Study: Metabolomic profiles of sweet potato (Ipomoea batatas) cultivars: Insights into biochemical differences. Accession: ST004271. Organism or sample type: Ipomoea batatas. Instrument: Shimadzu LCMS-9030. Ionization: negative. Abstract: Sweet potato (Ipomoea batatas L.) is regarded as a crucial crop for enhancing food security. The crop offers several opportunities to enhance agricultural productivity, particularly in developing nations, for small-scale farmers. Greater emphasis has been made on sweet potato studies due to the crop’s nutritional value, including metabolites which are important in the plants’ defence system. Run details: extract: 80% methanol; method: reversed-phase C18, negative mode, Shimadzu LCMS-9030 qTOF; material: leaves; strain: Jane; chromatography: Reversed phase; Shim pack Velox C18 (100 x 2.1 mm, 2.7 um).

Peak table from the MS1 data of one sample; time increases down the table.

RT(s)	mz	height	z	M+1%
246	871.3589	2.1e3	1	58
246	437.1460	1.9e3	-	-
246	411.1323	1.7e3	-	-
246	457.2094	1.5e3	-	-
246	923.3582	1.3e3	-	-
246	857.3482	1.2e3	-	-
246	609.1459	1.1e3	-	-
246	589.2498	3.4e3	1	36
246	691.1686	1.7e3	-	-
246	430.1714	1.7e3	-	-
246	916.3913	1.6e3	1	77
246	769.1992	1.5e3	-	-
246	604.1284	1.3e3	-	-
246	635.2357	4.1e3	-	-
246	509.1069	2.3e3	-	-
246	493.1108	1.4e3	-	-
246	913.1896	1.3e3	-	-
246	491.0886	1.2e3	-	-
246	502.1440	1.2e3	-	-
246	507.1884	1.2e3	-	-
247	763.1537	3.1e3	1	42
247	367.1403	2.9e3	-	-
247	551.2636	2.4e3	-	-
247	741.2464	1.2e3	-	-
247	961.2406	1.1e3	-	-
247	847.3082	1.9e3	1	53
247	353.0673	1.7e3	-	-
247	479.1177	1.6e3	-	-
247	516.2372	1.3e3	-	-
247	604.4372	1.1e3	-	-
247	519.1885	3.0e3	1	41
247	637.2505	2.7e3	-	-
247	501.1407	2.5e3	-	-
247	547.2764	2.4e3	-	-
247	745.1462	2.4e3	1	47
247	845.2497	2.3e3	1	46
247	813.2294	2.2e3	-	-
247	555.2089	2.1e3	-	-
247	935.4360	2.0e3	1	45
247	163.0761	1.5e3	-	-
247	547.1885	1.4e3	-	-
247	594.1353	2.9e3	-	-
247	625.1571	2.5e3	1	38
247	604.0209	1.5e3	-	-
247	516.2527	1.3e3	-	-
247	975.2600	1.2e3	-	-
247	277.0752	1.2e3	-	-
247	431.1928	1.2e3	-	-
247	622.2041	1.2e3	-	-
248	604.3046	2.8e3	-	-
248	829.3134	2.0e3	-	-
248	399.1663	1.5e3	-	-
248	811.1896	1.1e3	-	-
248	869.3452	3.2e3	1	51
248	533.1294	1.7e3	-	-
248	531.1514	1.6e3	-	-
248	478.1769	1.4e3	-	-
248	764.1578	1.3e3	-	-
248	841.1987	1.1e3	-	-
248	823.5570	2.3e3	-	-
248	595.1383	1.9e3	-	-
248	594.2816	1.6e3	-	-
248	647.2018	1.2e3	-	-
248	410.1552	1.2e3	-	-
248	515.2486	3.3e3	-	-
248	767.1967	3.0e3	-	-
248	374.1904	2.5e3	-	-
248	411.1657	2.0e3	-	-
248	551.2127	1.3e3	-	-
249	605.3171	2.8e3	-	-
249	687.1947	1.9e3	-	-
249	845.3825	1.8e3	-	-
249	301.0845	1.7e3	-	-
249	677.2500	1.3e3	-	-
249	535.1828	3.6e3	1	36
249	309.1015	2.7e3	-	-
249	433.2449	1.6e3	-	-
249	711.2307	1.3e3	-	-
249	575.2538	1.2e3	-	-
249	549.2932	1.2e3	-	-
249	726.3443	1.1e3	-	-
249	263.1290	2.3e3	-	-
249	454.1810	2.0e3	-	-
249	621.3021	1.9e3	-	-
249	469.2205	1.8e3	-	-
249	377.1820	1.6e3	-	-
249	461.2025	1.3e3	-	-
249	638.2917	1.4e3	-	-
249	425.1472	1.3e3	-	-
249	606.3176	1.2e3	-	-
249	415.1979	3.6e3	-	-
249	695.2932	1.4e3	-	-
250	567.2113	1.7e3	-	-
250	207.0662	1.3e3	-	-
250	468.0942	1.2e3	-	-
250	333.1090	1.2e3	-	-
250	725.3414	2.6e3	-	-
250	621.3118	1.7e3	1	43
250	751.2927	1.6e3	-	-
250	727.3537	1.4e3	-	-
250	609.1459	1.4e3	-	-
250	640.3387	1.3e3	2	64
250	453.1445	1.3e3	-	-
250	459.1879	2.6e3	1	31
250	945.5974	1.9e3	1	59
250	481.1731	1.4e3	-	-
250	418.1910	3.9e3	-	-
250	637.2883	3.2e3	-	-
250	607.2996	1.8e3	-	-
250	639.2292	1.3e3	-	-
250	558.1946	1.2e3	-	-
250	191.0194	1.1e3	-	-
251	799.2832	2.2e3	-	-
251	725.1703	1.8e3	-	-
251	677.3230	1.7e3	-	-
251	537.1989	1.6e3	-	-
251	563.1215	1.4e3	-	-
251	673.3089	1.4e3	-	-
251	625.2449	1.1e3	-	-
251	343.0826	2.4e3	-	-
251	765.1680	1.7e3	-	-
251	724.6463	1.7e3	-	-
251	775.4725	1.7e3	1	53
251	603.3071	3.4e3	-	-
251	557.1924	3.4e3	-	-
251	593.2689	2.3e3	-	-
251	887.4522	1.7e3	-	-
251	831.3093	1.6e3	-	-
251	711.3975	1.3e3	-	-
251	603.1277	1.2e3	-	-
251	596.3100	1.2e3	-	-
251	755.2914	1.1e3	-	-
251	835.3451	1.9e3	1	57
251	791.4914	1.2e3	-	-
252	661.2151	2.3e3	-	-
252	692.3164	2.0e3	1	46
252	741.2409	1.7e3	-	-
252	753.1936	1.5e3	-	-
252	501.1999	1.1e3	-	-
252	989.6243	1.6e3	1	50
252	841.2947	1.5e3	1	67
252	633.2197	1.2e3	-	-
252	714.2505	1.2e3	-	-
252	710.1792	1.1e3	-	-
252	805.3285	1.1e3	-	-
252	423.1691	2.9e3	-	-
252	619.2037	2.3e3	1	55
252	313.1160	1.7e3	-	-
252	765.1536	1.7e3	-	-
252	745.1631	1.7e3	-	-
252	389.2549	1.4e3	-	-
252	581.2602	1.2e3	-	-
252	789.2630	1.7e3	-	-
252	565.1367	1.4e3	-	-
252	535.1173	1.1e3	-	-
252	791.2051	1.1e3	-	-
253	713.2468	2.5e3	-	-
253	647.2888	2.3e3	-	-
253	765.3427	1.3e3	-	-
253	507.2737	2.7e3	-	-
253	464.2587	1.9e3	-	-
253	442.2454	4.5e3	-	-
253	467.2138	4.4e3	1	26
253	605.2241	3.3e3	1	39
253	312.1207	3.1e3	-	-
253	875.3352	2.6e3	1	53
253	469.0548	2.5e3	-	-
253	513.2030	1.9e3	-	-
253	639.2666	1.7e3	-	-
253	533.2027	1.6e3	-	-
253	703.2626	1.6e3	-	-
253	620.2813	3.4e3	-	-
253	595.2788	2.7e3	1	52
253	797.2693	2.6e3	-	-
253	438.1594	2.6e3	-	-
253	459.2610	2.2e3	-	-
253	353.0671	1.7e3	-	-
253	735.2922	1.3e3	-	-
253	521.1533	1.3e3	-	-
253	759.2471	1.2e3	-	-
253	275.1139	3.1e3	-	-
253	335.1174	2.6e3	-	-
253	639.2167	1.4e3	-	-
253	749.2683	1.3e3	-	-
253	523.1843	1.2e3	-	-
254	569.2264	3.2e3	-	-
254	745.2733	3.0e3	1	53
254	707.2930	2.9e3	1	53
254	535.2584	2.2e3	-	-
254	573.2400	2.0e3	-	-
254	593.2646	1.2e3	-	-
254	800.2864	1.1e3	-	-
254	289.1090	2.2e3	-	-
254	648.2845	1.7e3	-	-
254	523.2167	1.6e3	-	-
254	595.2066	1.5e3	-	-
254	591.2518	1.4e3	-	-
254	441.2137	1.2e3	-	-
254	501.2350	3.9e3	1	39
254	753.2954	3.4e3	-	-
254	557.2616	2.0e3	-	-
254	407.0549	1.6e3	-	-
254	561.2833	1.5e3	-	-
254	798.2730	1.5e3	-	-
254	659.2720	1.3e3	-	-
254	511.2558	2.4e3	1	34
254	577.1424	1.8e3	-	-
254	709.2963	1.4e3	-	-
255	673.2525	1.6e3	-	-
255	515.2312	1.5e3	-	-
255	761.2589	1.4e3	-	-
255	531.2276	1.2e3	-	-
255	617.1928	2.5e3	-	-
255	291.0912	1.6e3	-	-
255	351.0511	1.4e3	-	-
255	437.1459	1.3e3	-	-
255	515.2179	1.2e3	-	-
255	754.2982	1.1e3	-	-
255	757.2365	2.7e3	1	50
255	727.2488	2.5e3	1	43
255	641.2448	2.4e3	-	-
255	701.2763	2.1e3	1	48
255	429.2052	1.5e3	-	-
255	474.2339	1.3e3	-	-
255	659.2373	1.3e3	-	-
255	675.2675	1.3e3	-	-
255	703.2559	1.2e3	-	-
255	623.2631	2.9e3	-	-
255	735.3002	1.4e3	-	-
255	843.4252	1.2e3	-	-
255	731.2899	1.1e3	-	-
256	603.2916	2.9e3	1	40
256	709.3088	1.2e3	-	-
256	570.2298	1.2e3	-	-
256	521.2043	1.2e3	-	-
256	473.2310	4.0e3	-	-
256	545.2980	1.4e3	-	-
256	458.1798	1.1e3	-	-
256	611.1783	1.1e3	-	-
256	561.1978	3.3e3	-	-
256	873.3211	3.1e3	1	52
256	393.1230	1.2e3	-	-
256	825.1697	1.2e3	-	-
256	507.2056	1.1e3	-	-
256	595.1442	1.8e3	-	-
256	671.1374	1.7e3	1	44
256	549.3290	1.6e3	1	36
256	597.1595	1.3e3	-	-
256	945.2479	4.1e3	-	-
256	457.1755	4.0e3	-	-
256	457.2451	2.2e3	-	-
256	857.3254	1.8e3	-	-
256	993.3401	1.4e3	1	49
256	947.2549	1.1e3	-	-
257	697.3067	1.4e3	-	-
257	489.1675	1.3e3	-	-
257	531.1789	2.7e3	1	26
257	441.0832	2.2e3	-	-
257	453.2969	2.0e3	-	-
257	546.2084	1.7e3	-	-
257	643.2402	1.5e3	-	-
257	657.2586	1.3e3	-	-
257	561.2768	1.3e3	-	-
257	533.2405	3.5e3	1	43
257	547.3135	2.8e3	1	32
257	743.3516	2.4e3	1	48
257	562.2027	1.2e3	-	-
257	547.2193	1.1e3	-	-
257	135.0448	2.2e3	-	-
257	775.2845	2.0e3	1	54
257	858.3279	1.3e3	-	-
257	991.3275	1.2e3	-	-
258	946.2503	1.9e3	-	-
258	597.2211	2.5e3	1	47
258	575.1333	1.6e3	-	-
258	776.2875	1.1e3	-	-
258	827.3307	1.1e3	-	-
258	545.2034	3.8e3	-	-
258	409.1184	2.8e3	-	-
258	439.0662	2.7e3	-	-
258	951.2966	1.8e3	1	60
258	641.2264	1.7e3	-	-
258	494.2138	1.4e3	-	-
258	745.1694	1.4e3	-	-
258	467.0754	1.1e3	-	-
258	475.1541	1.1e3	-	-
258	843.3095	2.2e3	1	55
258	471.1763	2.1e3	-	-
258	591.2074	1.7e3	-	-
258	543.1153	1.1e3	-	-
259	721.1387	2.3e3	-	-
259	590.1968	2.1e3	-	-
259	699.2698	1.5e3	-	-
259	745.3660	1.3e3	-	-
259	601.2731	1.2e3	-	-
259	799.3192	1.1e3	-	-
259	565.2095	4.1e3	-	-
259	579.3023	1.1e3	-	-
259	803.2797	1.1e3	-	-
259	744.2615	1.6e3	-	-
259	305.0612	1.3e3	-	-
259	711.3599	3.7e3	1	37
259	610.2028	2.2e3	-	-
259	533.1298	1.9e3	-	-
259	903.6686	1.4e3	1	66
259	603.2483	1.4e3	-	-
259	456.1711	1.3e3	-	-
259	722.1445	1.3e3	-	-
259	467.1952	1.8e3	-	-
259	907.3051	1.5e3	1	55
259	573.3270	1.4e3	-	-
259	387.2023	1.2e3	-	-
259	577.0999	1.2e3	-	-
259	691.3173	1.1e3	-	-
260	439.1521	4.3e3	1	27
260	743.2588	3.3e3	-	-
260	773.3834	2.4e3	-	-
260	571.2347	2.3e3	-	-
260	566.2138	1.9e3	1	54
260	577.1971	1.5e3	-	-
260	675.2695	1.3e3	-	-
260	773.2688	1.1e3	-	-
260	647.2783	4.3e3	-	-
260	511.1828	2.3e3	1	36
260	505.2300	2.1e3	-	-
260	468.1348	1.5e3	-	-
260	325.0723	1.4e3	-	-
260	375.2030	3.3e3	-	-
260	603.3013	3.1e3	-	-
260	633.1978	1.3e3	-	-
260	567.2542	1.2e3	-	-
260	733.2942	3.7e3	1	40
260	899.2061	3.2e3	1	54
260	941.6450	3.0e3	1	45
261	571.2227	2.5e3	-	-
261	577.2311	2.2e3	-	-
261	935.4361	2.1e3	-	-
261	648.2816	1.7e3	-	-
261	561.2867	1.3e3	-	-
261	390.1925	3.3e3	-	-
261	649.3071	2.7e3	-	-
261	669.2777	2.6e3	-	-
261	434.3232	1.5e3	-	-
261	490.2802	1.5e3	-	-
261	453.2835	1.4e3	-	-
261	623.2377	3.0e3	-	-
261	710.3491	1.9e3	-	-
261	535.3482	1.9e3	-	-
261	391.1971	1.7e3	-	-
261	611.2037	1.2e3	-	-
261	679.2983	2.7e3	-	-
261	399.1792	1.9e3	-	-
261	687.2683	1.3e3	1	69
261	604.3037	1.2e3	-	-
261	950.3487	1.1e3	-	-
262	382.0656	1.3e3	-	-
262	547.2187	1.2e3	-	-
262	583.2329	1.2e3	-	-
262	400.1814	1.1e3	-	-
262	535.3177	1.7e3	-	-
262	707.3304	1.6e3	-	-
262	565.2343	2.0e3	-	-
262	737.2854	1.6e3	-	-
262	517.2662	1.3e3	-	-
262	683.2763	1.2e3	-	-
262	572.2532	1.6e3	-	-
262	535.1286	1.2e3	-	-
262	485.2005	1.1e3	-	-
262	434.5715	1.1e3	-	-
263	395.1388	3.9e3	-	-
263	483.2011	2.5e3	-	-
263	515.2334	1.4e3	-	-
263	781.2724	1.2e3	-	-
263	727.2625	1.2e3	-	-
263	621.1231	1.4e3	-	-
263	680.3018	1.1e3	-	-
263	673.1216	1.1e3	-	-
263	456.2012	4.2e3	1	41
263	687.2634	2.4e3	-	-
263	435.3497	1.5e3	-	-
263	618.2655	1.3e3	-	-
263	717.2850	3.5e3	-	-
263	663.3050	2.1e3	1	52
263	447.2235	1.8e3	-	-
263	675.2785	1.6e3	-	-
264	369.1684	1.5e3	-	-
264	767.3160	1.1e3	-	-
264	455.2290	2.7e3	-	-
264	541.2657	2.7e3	-	-
264	339.1462	1.4e3	-	-
264	617.2633	2.2e3	-	-
264	662.2551	2.1e3	-	-
264	533.1200	1.3e3	-	-
264	561.2915	1.3e3	-	-
264	718.2836	1.2e3	-	-
264	622.2963	4.2e3	1	38
264	531.2818	1.9e3	-	-
264	621.1319	1.6e3	-	-
264	383.0768	1.4e3	-	-
264	453.2167	1.1e3	-	-
